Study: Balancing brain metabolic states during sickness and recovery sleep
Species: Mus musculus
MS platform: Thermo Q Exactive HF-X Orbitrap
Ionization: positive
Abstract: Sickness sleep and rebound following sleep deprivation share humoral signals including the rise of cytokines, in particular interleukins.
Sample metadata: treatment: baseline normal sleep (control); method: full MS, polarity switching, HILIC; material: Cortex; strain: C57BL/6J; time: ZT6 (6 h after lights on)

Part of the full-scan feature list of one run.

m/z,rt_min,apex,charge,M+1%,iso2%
344.228,1.74,1.7e6,-,-,-
232.190,1.74,1.1e6,-,-,-
415.230,1.74,1.1e6,-,-,-
127.075,1.74,1.0e6,-,-,-
449.345,1.74,9.2e5,-,-,-
253.154,1.74,8.0e5,-,-,-
167.070,1.74,6.7e5,-,-,-
268.263,1.74,6.6e5,-,-,-
360.060,1.74,5.8e5,-,-,-
267.159,1.74,5.4e5,-,-,-
191.107,1.74,4.7e5,-,-,-
544.339,1.76,5.9e6,1,32,-
420.259,1.76,4.2e6,1,19,-
424.342,1.76,2.4e6,-,-,-
256.131,1.76,2.3e6,-,-,-
480.344,1.76,1.0e6,-,-,-
274.128,1.76,5.6e5,-,-,-
551.390,1.76,5.4e5,-,-,-
175.152,1.78,4.8e6,-,-,-
206.175,1.78,3.8e6,-,-,-
520.339,1.78,3.6e6,1,29,-
184.073,1.78,2.6e6,-,-,-
300.201,1.78,2.0e6,-,-,-
283.175,1.78,1.2e6,-,-,-
108.081,1.78,9.3e5,-,-,-
155.070,1.78,7.1e5,-,-,-
346.222,1.78,6.5e5,-,-,-
510.355,1.78,6.3e5,-,-,-
292.212,1.78,5.4e5,-,-,-
239.149,1.80,4.5e6,-,-,-
370.295,1.80,4.3e6,-,-,-
156.138,1.80,3.9e6,-,-,-
343.295,1.80,3.7e6,-,-,-
494.324,1.80,3.2e6,-,-,-
166.097,1.80,2.3e6,-,-,-
240.232,1.80,2.2e6,-,-,-
185.128,1.80,2.0e6,-,-,-
256.175,1.80,2.0e6,-,-,-
116.107,1.80,1.8e6,-,-,-
155.106,1.80,1.6e6,-,-,-
